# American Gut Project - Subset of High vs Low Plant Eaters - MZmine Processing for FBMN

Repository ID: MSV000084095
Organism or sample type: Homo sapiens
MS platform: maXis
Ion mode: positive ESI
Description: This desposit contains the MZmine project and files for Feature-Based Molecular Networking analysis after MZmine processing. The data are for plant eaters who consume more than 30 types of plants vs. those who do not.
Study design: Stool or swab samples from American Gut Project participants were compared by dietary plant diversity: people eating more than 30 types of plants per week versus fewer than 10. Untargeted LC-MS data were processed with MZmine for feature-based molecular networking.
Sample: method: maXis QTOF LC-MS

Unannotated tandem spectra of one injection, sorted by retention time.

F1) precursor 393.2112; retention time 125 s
86.0988; 0.07
116.0698; 0.07
132.1006; 0.06
142.0859; 0.06
143.0540; 0.06
149.0261; 0.11
159.1115; 0.05
165.0417; 0.05
186.1190; 0.06
200.9535; 0.06
230.1407; 0.21
276.1489; 0.05
307.1627; 0.08
309.1773; 0.11
325.0903; 0.06
347.1815; 0.08
355.2048; 0.12
357.2018; 0.06
373.1961; 0.06
374.1469; 0.08
391.2031; 0.13
393.2080; 1.00

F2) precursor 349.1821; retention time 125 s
104.0566; 0.04
111.0815; 0.03
116.0635; 0.03
120.0801; 0.06
128.0952; 0.05
135.0703; 0.04
136.0773; 0.04
142.1192; 0.20
147.0778; 0.04
154.0854; 0.05
173.1243; 0.04
187.1517; 0.04
206.1166; 0.08
226.9058; 0.04
236.9264; 0.03
255.1174; 0.04
306.2636; 0.05
330.2234; 0.04
332.0912; 0.03
347.1643; 0.04
347.2132; 0.05
349.1830; 1.00

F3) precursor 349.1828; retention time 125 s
96.0805; 0.04
115.0479; 0.05
118.0641; 0.05
142.1226; 0.06
147.0560; 0.04
172.0786; 0.06
190.1003; 0.05
203.1199; 0.05
206.1189; 0.11
207.1180; 0.05
227.2070; 0.07
230.1287; 0.05
233.9018; 0.04
236.9949; 0.05
249.0814; 0.05
268.9883; 0.06
315.1355; 0.05
331.1872; 0.05
336.1087; 0.07
346.9925; 0.06
347.1634; 0.09
349.1842; 1.00

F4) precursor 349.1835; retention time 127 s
102.0892; 0.03
129.1008; 0.04
135.0707; 0.09
142.1218; 0.23
157.0957; 0.06
161.0296; 0.04
169.0982; 0.04
196.1339; 0.04
199.1042; 0.03
206.1164; 0.10
213.0024; 0.03
217.1125; 0.04
225.1108; 0.04
229.0975; 0.05
231.0976; 0.04
257.1812; 0.03
295.1783; 0.05
305.1755; 0.04
330.2091; 0.03
339.1427; 0.03
347.1699; 0.07
349.1830; 1.00

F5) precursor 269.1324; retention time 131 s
77.0079; 0.04
87.0276; 0.11
89.0425; 0.04
95.0624; 0.04
103.0565; 0.04
104.9969; 0.04
110.0710; 0.07
123.0939; 0.04
133.0322; 1.00
134.0318; 0.04
136.0994; 0.03
137.1093; 0.13
144.0676; 0.05
147.1099; 0.04
152.0721; 0.03
166.0870; 0.04
167.9593; 0.04
197.1279; 0.10
222.1078; 0.04
240.1394; 0.05
251.1485; 0.05
269.1353; 0.71

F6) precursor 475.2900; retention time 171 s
86.0977; 0.09
87.0441; 0.09
89.0607; 0.40
120.0800; 0.63
130.0662; 0.15
133.0857; 0.72
134.0908; 0.10
138.1134; 0.16
144.0786; 0.13
158.0806; 0.17
166.0891; 0.14
177.1137; 0.48
201.1262; 0.10
210.1174; 0.08
219.1498; 0.22
229.1548; 1.00
230.1231; 0.09
231.1678; 0.08
459.2729; 0.10
472.7731; 0.13
473.2276; 0.11
473.2733; 0.15

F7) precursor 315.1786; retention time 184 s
124.0989; 0.09
137.0594; 0.17
160.1153; 0.08
166.0760; 0.09
170.1367; 0.10
191.0692; 0.11
198.0882; 0.17
200.1324; 0.08
213.0947; 0.10
226.1070; 0.12
227.1191; 0.13
228.0966; 0.09
233.1533; 0.09
236.2092; 0.10
254.1310; 0.10
265.1247; 0.09
276.1277; 0.08
279.0530; 0.08
281.2130; 0.10
287.1365; 0.14
299.1363; 0.12
315.1788; 1.00

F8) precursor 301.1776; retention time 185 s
88.0732; 0.41
89.0616; 0.34
96.0698; 0.38
110.0846; 0.36
113.0755; 0.36
114.1068; 0.57
124.1000; 0.34
130.0993; 0.46
137.1080; 0.47
147.1225; 0.79
153.0176; 0.44
177.1171; 0.36
189.0583; 0.35
194.0761; 0.64
195.0763; 0.41
219.0595; 0.50
224.0885; 0.35
234.0717; 0.37
247.0934; 0.41
255.1007; 0.38
272.1560; 1.00
292.1671; 0.91

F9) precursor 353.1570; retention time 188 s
79.0572; 0.14
81.0705; 0.12
122.0959; 0.13
124.0750; 0.14
138.1141; 0.28
144.0769; 0.11
150.0931; 0.12
163.1178; 0.11
197.1191; 0.22
202.1057; 0.11
211.1343; 0.12
225.0870; 0.11
233.1209; 0.13
234.1980; 0.11
235.1315; 0.24
259.1066; 0.12
290.2271; 0.11
293.1344; 0.25
295.1706; 0.13
351.1754; 0.16
351.2660; 0.13
353.1538; 1.00

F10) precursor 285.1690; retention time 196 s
81.0686; 0.55
82.0649; 0.45
91.0524; 0.67
93.0732; 1.00
95.0173; 0.43
105.0690; 0.37
106.0719; 0.45
107.0835; 0.57
120.0819; 0.55
121.1063; 0.49
136.1042; 0.42
147.1195; 0.73
165.1291; 0.79
166.0939; 0.44
166.1236; 0.66
182.1525; 0.50
195.0762; 0.43
202.1260; 0.38
224.1079; 0.38
236.1851; 0.52
273.1081; 0.42
283.2835; 0.38

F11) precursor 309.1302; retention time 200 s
79.0553; 0.40
113.0726; 0.30
114.1020; 0.78
131.1295; 0.84
133.0722; 0.31
137.0601; 1.00
137.1080; 0.48
138.0632; 0.37
149.0982; 0.31
161.0626; 0.40
171.1603; 0.34
180.0969; 0.33
191.1006; 0.37
194.1242; 0.34
221.0697; 0.37
227.1339; 0.34
229.1191; 0.31
249.1101; 0.47
253.0845; 0.36
275.2171; 0.35
280.0878; 0.32
307.1766; 0.66

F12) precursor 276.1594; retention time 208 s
95.0880; 0.59
97.1011; 0.43
107.0511; 0.78
114.1044; 0.51
121.1077; 0.29
131.0468; 0.80
131.1280; 0.34
147.0436; 0.41
171.0470; 0.55
171.1366; 0.37
178.0796; 0.78
187.0407; 0.38
199.1757; 0.29
202.1192; 0.29
205.0689; 0.71
207.0816; 0.36
219.0815; 0.29
225.0956; 0.30
263.0750; 0.35
265.0855; 0.60
269.1605; 0.66
276.1558; 1.00

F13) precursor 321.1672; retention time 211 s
77.0403; 0.14
82.0754; 0.09
83.0644; 0.13
105.0606; 0.11
107.0894; 0.09
109.1030; 0.09
121.0990; 0.12
123.0825; 0.10
123.1091; 0.08
129.1077; 0.08
149.0969; 0.08
161.1318; 0.18
233.1886; 0.09
238.1016; 0.10
247.1130; 0.09
249.2278; 0.09
258.1707; 0.09
261.1452; 0.14
276.2307; 0.09
304.2310; 0.10
319.1694; 0.11
321.1645; 1.00

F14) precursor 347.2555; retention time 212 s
95.0841; 0.01
137.0442; 0.02
142.0758; 0.01
146.1018; 0.02
149.0248; 0.02
159.0892; 0.01
165.1333; 0.02
179.1428; 0.02
181.0113; 0.01
186.0311; 0.03
188.0698; 0.02
189.0968; 0.02
202.1108; 0.01
204.1065; 0.02
219.0460; 0.02
225.1824; 0.03
273.0359; 0.02
275.2081; 0.02
281.1363; 0.02
343.2168; 0.02
345.2387; 0.28
347.2567; 1.00

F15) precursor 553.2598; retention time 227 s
79.0556; 0.05
91.0552; 0.05
93.0724; 0.05
95.0483; 0.08
121.0690; 0.05
145.0992; 0.07
171.1159; 0.05
171.1354; 0.08
173.1314; 0.19
191.1455; 0.06
193.1251; 0.05
233.1526; 0.06
243.2110; 0.05
363.1973; 0.06
373.1921; 0.08
374.1967; 0.07
375.2139; 0.06
433.2207; 0.05
493.2413; 0.13
495.2158; 0.05
551.2589; 0.06
553.2596; 1.00

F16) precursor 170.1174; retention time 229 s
87.0434; 0.11
100.0763; 0.22
127.0986; 0.13
127.1290; 0.14
141.9536; 0.09
152.1096; 0.09
170.1161; 1.00

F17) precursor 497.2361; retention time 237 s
91.0537; 0.03
93.0709; 0.04
95.0873; 0.04
109.1026; 0.03
119.0868; 0.08
131.0846; 0.03
132.0906; 0.03
133.1021; 0.11
145.1077; 0.03
147.0807; 0.02
175.1486; 0.05
230.2149; 0.04
315.2013; 0.03
375.2146; 0.06
377.1978; 0.04
378.1988; 0.03
435.2349; 0.11
436.2383; 0.07
437.2159; 0.15
438.2187; 0.03
495.2539; 0.56
497.2370; 1.00

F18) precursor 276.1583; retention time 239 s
87.0778; 0.14
91.0575; 0.09
99.0923; 0.10
111.1142; 0.09
143.0528; 0.12
150.0645; 0.14
158.0337; 0.13
178.0546; 0.10
178.0777; 0.18
180.0932; 0.10
183.1036; 0.10
184.2112; 0.10
187.0375; 0.16
197.0975; 0.22
212.2000; 0.44
219.0820; 0.12
237.0805; 0.09
243.1553; 0.11
256.1555; 0.10
263.0804; 0.09
265.0891; 0.11
276.1569; 1.00

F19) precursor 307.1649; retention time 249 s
86.0587; 0.23
91.0567; 0.05
98.9853; 0.19
128.0925; 0.06
129.0969; 0.06
131.0873; 0.07
147.9554; 0.05
156.0743; 0.06
159.0890; 0.06
164.1304; 0.05
165.0719; 0.07
171.1059; 0.09
171.1378; 1.00
171.1647; 0.07
172.1416; 0.18
173.0618; 0.08
178.0757; 0.08
196.1694; 0.05
240.0994; 0.06
252.0658; 0.05
254.1857; 0.06
305.1552; 0.08

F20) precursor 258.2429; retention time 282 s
100.0764; 0.01
163.0304; 0.01
212.2396; 0.03
212.7706; 0.01
229.1757; 0.01
230.2476; 0.41
231.2484; 0.04
240.2311; 0.12
241.2345; 0.01
258.2426; 1.00

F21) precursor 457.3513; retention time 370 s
81.0716; 0.03
83.0876; 0.04
89.0600; 0.11
95.0868; 0.04
97.1050; 0.03
123.1192; 0.07
125.1007; 0.03
133.0829; 0.10
155.0947; 0.03
165.0925; 0.05
172.1454; 0.03
177.1082; 0.03
195.1362; 0.03
231.1362; 0.03
279.2816; 0.03
283.2646; 0.52
284.2655; 0.05
306.8625; 0.03
307.2650; 0.16
308.2698; 0.04
416.3665; 0.04
457.3469; 1.00

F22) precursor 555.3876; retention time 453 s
133.0840; 0.01
227.2018; 0.01
283.1765; 0.01
311.2981; 0.01
312.2930; 0.01
535.4560; 0.01
553.4140; 0.02
555.3870; 1.00

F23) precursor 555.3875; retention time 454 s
227.2010; 0.01
271.1176; 0.01
312.3017; 0.01
313.3017; 0.01
509.3800; 0.01
553.4130; 0.01
555.3870; 1.00

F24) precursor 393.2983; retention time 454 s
81.0740; 0.02
113.1338; 0.04
121.0350; 0.02
133.1009; 0.03
149.0233; 0.80
150.0248; 0.07
167.0332; 0.11
177.1600; 0.02
193.1850; 0.02
196.9975; 0.02
219.1229; 0.02
266.1933; 0.02
281.1738; 0.04
304.3104; 0.02
338.2227; 0.02
377.3580; 0.02
391.2986; 0.04
391.3707; 0.02
393.3001; 1.00

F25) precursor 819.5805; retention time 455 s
89.0618; 0.02
115.0758; 0.01
121.1024; 0.01
135.1174; 0.01
184.0750; 0.01
227.1997; 0.01
255.2279; 0.01
311.2905; 0.02
339.3224; 0.06
340.3299; 0.06
341.3312; 0.01
507.2741; 0.01
579.4365; 0.01
639.4476; 0.01
759.5084; 0.01
815.6318; 0.01
816.5671; 0.01
816.6396; 0.01
817.4621; 0.01
817.5642; 0.15
817.6641; 0.01
819.5813; 1.00

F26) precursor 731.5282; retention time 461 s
95.0869; 0.02
227.2009; 0.02
311.2961; 0.02
339.3210; 0.02
340.3275; 0.03
728.5593; 0.01
729.5121; 0.66
731.5277; 1.00

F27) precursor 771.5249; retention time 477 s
199.1709; 0.01
227.1990; 0.07
228.2049; 0.02
311.2948; 0.16
312.2968; 0.03
319.1370; 0.01
363.1651; 0.01
425.2874; 0.01
457.2781; 0.01
469.3101; 0.01
487.3240; 0.03
501.3051; 0.03
545.2754; 0.01
545.3306; 0.26
546.3322; 0.06
547.3389; 0.02
571.3426; 0.01
573.3588; 0.01
767.5726; 0.01
768.5764; 0.01
769.5505; 0.04
771.5241; 1.00

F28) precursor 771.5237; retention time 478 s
87.0436; 0.01
227.2000; 0.07
228.2027; 0.02
255.2318; 0.01
311.2962; 0.20
312.2984; 0.04
336.3247; 0.02
363.1630; 0.02
413.2459; 0.01
457.2779; 0.02
487.3270; 0.03
501.2993; 0.01
517.3041; 0.02
545.3303; 0.19
546.3312; 0.06
547.3487; 0.01
571.3495; 0.01
573.3595; 0.01
767.5634; 0.01
768.5787; 0.01
769.5459; 0.02
771.5245; 1.00

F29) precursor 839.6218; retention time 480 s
171.1380; 0.09
199.1693; 0.08
227.2002; 1.00
228.2040; 0.16
255.2322; 0.08
283.2624; 0.10

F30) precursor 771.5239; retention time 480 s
87.0432; 0.02
98.9857; 0.03
199.1707; 0.03
227.2006; 0.07
228.2077; 0.02
311.2950; 0.56
312.3000; 0.11
319.1421; 0.01
336.3241; 0.13
337.3318; 0.03
363.1658; 0.01
469.8861; 0.01
487.3251; 0.01
489.2718; 0.02
490.2850; 0.03
517.2971; 0.02
545.3276; 0.05
601.3966; 0.04
767.5651; 0.02
768.5802; 0.02
769.5442; 0.02
771.5233; 1.00

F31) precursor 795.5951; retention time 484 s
171.1380; 0.09
199.1690; 0.08
227.2007; 1.00
228.2039; 0.16
255.2319; 0.07
283.2634; 0.11
793.6556; 0.07

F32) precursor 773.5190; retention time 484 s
87.0458; 0.02
95.0851; 0.01
98.9846; 0.02
115.1156; 0.01
117.0929; 0.03
171.1364; 0.09
199.1718; 0.03
227.2000; 0.17
228.2084; 0.01
255.2332; 0.02
283.2628; 0.07
309.2733; 0.02
311.2948; 0.50
312.2584; 0.01
312.2959; 0.08
313.3007; 0.02
336.3225; 0.04
337.3277; 0.02
339.2872; 0.02
435.3588; 0.02
771.5289; 0.11
773.5214; 1.00

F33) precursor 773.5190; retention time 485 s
87.0445; 0.03
97.1057; 0.02
98.9842; 0.03
117.0869; 0.03
159.1217; 0.02
171.1376; 0.11
227.2000; 0.20
228.2033; 0.02
255.2319; 0.05
283.2655; 0.09
311.2934; 0.80
312.2964; 0.25
313.3035; 0.02
336.3276; 0.09
337.3315; 0.06
340.3314; 0.02
533.3988; 0.02
693.8706; 0.02
769.5493; 0.02
770.5601; 0.02
771.5255; 0.21
773.5200; 1.00

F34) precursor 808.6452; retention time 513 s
171.1382; 0.59
172.1410; 0.04
199.1694; 0.14
227.2007; 1.00
228.2024; 0.17
255.2319; 0.95
256.2351; 0.16
283.2632; 0.11
299.2590; 0.03
311.2942; 0.60
312.2977; 0.10
808.6526; 0.58

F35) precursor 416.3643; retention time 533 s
95.0854; 0.02
121.0669; 0.02
122.0732; 0.10
123.0803; 0.13
135.0794; 0.05
137.0561; 0.02
150.0675; 0.12
151.0754; 1.00
152.0816; 0.11
164.0836; 0.03
176.0824; 0.02
177.0893; 0.09
191.1072; 0.14
205.1229; 0.06
414.3926; 0.02
416.3642; 0.81

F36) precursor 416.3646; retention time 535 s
95.0849; 0.03
121.0647; 0.03
122.0732; 0.05
123.0800; 0.12
135.0789; 0.02
137.0602; 0.02
150.0674; 0.12
151.0755; 1.00
152.0795; 0.16
165.0915; 0.02
177.0911; 0.06
191.1059; 0.19
205.1221; 0.04
416.3644; 0.79

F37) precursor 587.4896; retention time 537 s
95.0829; 0.04
109.1006; 0.04
133.0885; 0.03
171.1385; 0.13
172.1420; 0.07
199.1664; 0.16
200.1711; 0.07
227.2007; 0.80
228.2019; 0.11
250.0621; 0.07
255.2309; 1.00
256.2361; 0.12
283.2626; 0.35
284.2644; 0.05
306.1227; 0.03
311.2923; 0.39
312.2985; 0.12
362.1949; 0.05
418.2473; 0.08
419.2599; 0.06
474.3161; 0.13
475.3215; 0.04

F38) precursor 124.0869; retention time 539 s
77.0406; 0.12
83.0667; 0.23
124.0880; 1.00

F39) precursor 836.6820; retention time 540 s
199.1694; 0.09
227.2006; 1.00
228.2029; 0.12
255.2321; 0.53
256.2352; 0.09
283.2630; 0.84
284.2677; 0.20
309.2794; 0.14
311.2947; 0.08
339.3244; 0.03
834.6697; 0.06
836.6836; 0.77

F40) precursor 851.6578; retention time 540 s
199.1679; 0.07
227.2010; 0.83
228.2055; 0.11
255.2317; 0.45
256.2343; 0.08
283.2629; 1.00
284.2661; 0.16
311.2947; 0.10
808.0024; 0.06
847.6104; 0.02

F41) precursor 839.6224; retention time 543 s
115.1120; 0.01
117.0569; 0.01
175.1338; 0.01
199.1675; 0.01
227.2002; 0.17
228.2043; 0.04
255.2333; 0.05
256.2350; 0.02
283.2636; 0.11
284.2672; 0.03
285.2684; 0.01
309.2789; 0.03
310.2806; 0.02
311.2925; 0.02
557.3641; 0.01
639.4543; 0.01
835.6677; 0.02
836.6820; 0.05
837.6807; 0.02
839.6231; 1.00

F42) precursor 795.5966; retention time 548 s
199.1642; 0.01
227.2010; 0.08
228.2037; 0.03
255.2309; 0.04
256.2365; 0.01
283.2626; 0.07
284.2669; 0.02
285.2725; 0.01
309.2788; 0.01
310.2849; 0.02
311.2874; 0.01
513.3439; 0.01
595.4122; 0.01
791.6459; 0.01
792.5504; 0.01
792.6528; 0.04
793.4966; 0.01
793.6599; 0.03
795.5963; 1.00

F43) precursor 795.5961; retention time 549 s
83.0867; 0.01
87.0464; 0.01
98.1053; 0.01
117.0900; 0.02
118.0911; 0.01
175.1306; 0.01
199.1722; 0.01
227.2010; 0.15
228.2025; 0.06
229.2037; 0.02
255.2302; 0.06
283.2634; 0.15
284.2607; 0.05
309.2805; 0.02
310.2823; 0.01
311.2895; 0.01
327.2871; 0.01
349.2478; 0.01
792.6585; 0.11
793.5041; 0.03
793.6620; 0.04
795.5937; 1.00

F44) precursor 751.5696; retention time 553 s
79.0565; 0.01
115.0529; 0.01
129.0652; 0.01
133.1046; 0.01
161.0957; 0.01
173.1312; 0.01
188.1437; 0.01
227.2001; 0.05
228.1562; 0.01
233.2218; 0.02
255.2160; 0.02
283.2626; 0.03
284.2637; 0.02
311.2857; 0.01
469.3124; 0.01
621.8813; 0.01
738.6035; 0.01
748.5138; 0.01
748.5957; 0.01
748.6384; 0.03
749.6268; 0.15
751.5715; 1.00

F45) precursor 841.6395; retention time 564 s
167.0784; 0.01
227.2009; 0.02
255.2324; 0.03
256.2369; 0.02
283.2628; 0.02
284.2647; 0.03
460.2910; 0.01
529.3404; 0.01
585.4003; 0.01
613.4388; 0.01
822.6404; 0.01
837.6873; 0.02
838.6951; 0.01
839.5692; 0.01
839.6465; 0.01
839.6942; 0.01
841.6385; 1.00

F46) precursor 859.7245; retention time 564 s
227.2009; 0.12
255.2323; 0.05
283.2633; 0.04
311.2944; 1.00
312.2973; 0.24
313.2998; 0.03

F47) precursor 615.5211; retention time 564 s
83.0858; 0.03
133.0840; 0.04
195.1246; 0.03
199.1664; 0.13
227.2006; 0.88
228.2029; 0.12
229.2001; 0.03
255.2325; 0.35
256.2362; 0.11
282.2236; 0.03
282.3035; 0.03
283.2629; 1.00
284.2656; 0.20
311.2961; 0.13
313.3007; 0.04
321.3242; 0.04
332.1877; 0.04
343.2787; 0.04
351.2374; 0.03
488.4306; 0.04
576.5511; 0.03
613.4213; 0.10

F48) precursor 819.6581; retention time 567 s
227.2013; 1.00
228.2047; 0.11
255.2321; 0.74
256.2362; 0.09
283.2639; 0.70
284.2705; 0.14
311.2950; 0.82
312.2961; 0.23

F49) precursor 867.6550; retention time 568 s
255.2328; 0.07
256.2355; 0.05
283.2633; 0.07
311.2932; 0.12
417.2054; 0.05
431.1905; 0.10
433.2330; 0.05
445.2037; 0.08
446.2131; 0.06
447.2182; 0.07
459.2145; 0.08
460.2255; 0.15
461.2246; 0.08
505.2252; 0.06
533.2554; 0.41
534.2598; 0.09
592.2688; 0.21
593.2795; 0.66
594.2741; 0.16
864.7180; 0.11
865.7122; 0.09
867.6573; 1.00

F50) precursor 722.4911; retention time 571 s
147.1143; 0.04
251.0455; 0.23
252.0468; 0.04
311.2961; 0.05
327.0773; 0.48
328.0809; 0.11
383.1374; 0.33
384.1434; 0.12
439.1997; 0.53
440.2066; 0.17
495.2640; 0.91
496.2654; 0.38
497.2752; 0.08
551.3322; 0.16
552.3280; 0.06
607.3868; 0.17
608.3911; 0.12
663.4529; 1.00
664.4573; 0.29
665.4587; 0.05
685.4340; 0.18
719.5028; 0.05

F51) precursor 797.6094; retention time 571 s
227.2018; 0.01
228.2023; 0.01
255.2316; 0.01
283.2604; 0.01
284.2632; 0.01
311.2916; 0.01
312.2959; 0.01
793.6597; 0.01
794.6472; 0.01
797.6086; 1.00

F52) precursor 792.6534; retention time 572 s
109.1027; 0.04
124.0861; 0.04
133.0812; 0.02
227.1997; 0.80
228.2043; 0.18
243.2161; 0.02
255.2304; 0.79
256.2341; 0.11
265.2682; 0.02
283.2631; 0.65
284.2664; 0.16
311.2942; 1.00
312.2972; 0.25
313.3012; 0.06
329.1018; 0.03
383.1507; 0.02
551.3417; 0.02
597.4329; 0.02
740.4724; 0.02
789.6008; 0.03
791.0300; 0.03
792.6555; 0.57

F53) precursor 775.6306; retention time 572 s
85.1018; 0.02
87.0438; 0.03
91.0615; 0.02
111.0924; 0.02
117.0854; 0.03
151.0678; 0.02
168.0133; 0.03
227.1998; 1.00
228.2054; 0.26
255.2292; 0.82
256.2336; 0.09
257.2403; 0.03
283.2148; 0.03
283.2639; 0.76
284.2676; 0.11
307.2696; 0.02
311.2933; 1.00
312.2978; 0.28
314.3022; 0.03
495.2678; 0.02
551.3361; 0.03
663.4592; 0.05

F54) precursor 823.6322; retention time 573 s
97.1027; 0.02
155.0835; 0.02
158.1170; 0.01
227.2052; 0.02
255.2325; 0.06
256.0848; 0.03
256.2371; 0.06
282.2763; 0.01
283.2654; 0.06
310.2854; 0.03
311.2701; 0.01
311.3052; 0.03
313.3074; 0.02
361.2477; 0.02
541.4354; 0.01
567.4083; 0.02
585.3486; 0.02
819.6572; 0.02
819.9622; 0.02
820.6802; 0.11
821.7009; 0.06
823.6284; 1.00

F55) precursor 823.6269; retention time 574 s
90.0598; 0.02
101.0589; 0.03
147.0855; 0.02
160.0985; 0.02
165.1615; 0.02
166.0966; 0.02
199.1713; 0.03
203.1042; 0.02
227.2005; 0.05
255.2319; 0.10
256.2363; 0.02
265.2810; 0.02
311.2960; 0.12
312.2907; 0.05
394.2294; 0.03
453.3257; 0.03
591.9564; 0.03
736.2361; 0.02
819.6808; 0.03
820.6823; 0.20
821.6853; 0.07
823.6290; 1.00

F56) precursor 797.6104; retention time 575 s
133.0797; 0.01
134.0683; 0.01
227.2018; 0.02
255.2411; 0.02
283.2621; 0.03
311.2912; 0.01
312.2946; 0.02
342.3049; 0.01
464.2794; 0.01
513.3395; 0.01
514.3456; 0.01
569.4014; 0.01
585.3478; 0.01
767.3572; 0.01
790.2952; 0.01
793.5782; 0.01
793.6692; 0.02
794.0068; 0.01
794.4752; 0.02
794.5204; 0.02
794.6542; 0.01
797.6111; 1.00

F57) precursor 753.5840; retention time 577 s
255.2319; 0.01
311.2935; 0.01
753.5829; 1.00

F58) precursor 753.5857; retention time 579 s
150.1412; 0.01
244.1617; 0.01
255.1702; 0.01
255.2235; 0.03
309.2801; 0.01
311.2963; 0.01
415.8275; 0.01
437.2941; 0.01
474.7571; 0.01
603.3600; 0.01
647.5317; 0.01
694.5611; 0.01
696.6007; 0.02
736.5848; 0.01
738.5988; 0.01
750.6331; 0.01
753.5854; 1.00

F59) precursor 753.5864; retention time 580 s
109.0620; 0.01
134.1045; 0.01
140.1079; 0.02
145.0986; 0.01
147.1110; 0.02
152.1360; 0.02
154.1244; 0.02
159.1171; 0.01
161.1317; 0.01
164.1088; 0.01
176.9961; 0.01
255.2103; 0.02
256.2195; 0.01
309.2678; 0.01
678.5768; 0.01
679.9548; 0.01
683.1535; 0.01
696.5823; 0.02
697.5924; 0.01
749.6225; 0.01
749.9342; 0.01
753.5850; 1.00

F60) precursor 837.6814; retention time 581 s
83.0822; 0.01
283.2682; 0.01
311.2933; 0.02
312.2947; 0.01
312.3235; 0.01
315.1811; 0.01
388.2831; 0.01
444.3741; 0.01
553.4062; 0.01
825.1990; 0.01
829.1244; 0.01
833.7326; 0.01
834.7490; 0.02
836.1684; 0.01
837.6785; 1.00

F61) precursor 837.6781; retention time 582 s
97.0910; 0.01
279.2319; 0.01
311.2943; 0.02
317.3084; 0.01
833.6318; 0.01
833.7260; 0.01
834.6467; 0.01
835.9818; 0.01
837.6774; 1.00

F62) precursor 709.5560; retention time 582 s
120.0777; 0.01
161.1353; 0.01
173.1516; 0.01
186.1244; 0.01
227.2027; 0.01
255.2371; 0.01
256.2495; 0.01
309.2745; 0.01
472.3253; 0.01
577.6163; 0.01
705.5164; 0.01
706.4785; 0.01
706.6092; 0.01
707.4365; 0.01
707.4777; 0.01
707.9798; 0.01
709.5573; 1.00

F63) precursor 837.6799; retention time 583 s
275.2545; 0.01
311.3054; 0.01
312.3042; 0.01
493.2029; 0.01
527.3896; 0.01
554.4024; 0.01
555.3529; 0.01
696.5064; 0.01
723.1136; 0.01
828.7164; 0.01
833.5343; 0.01
834.6276; 0.01
835.5826; 0.01
835.7217; 0.01
837.6796; 1.00
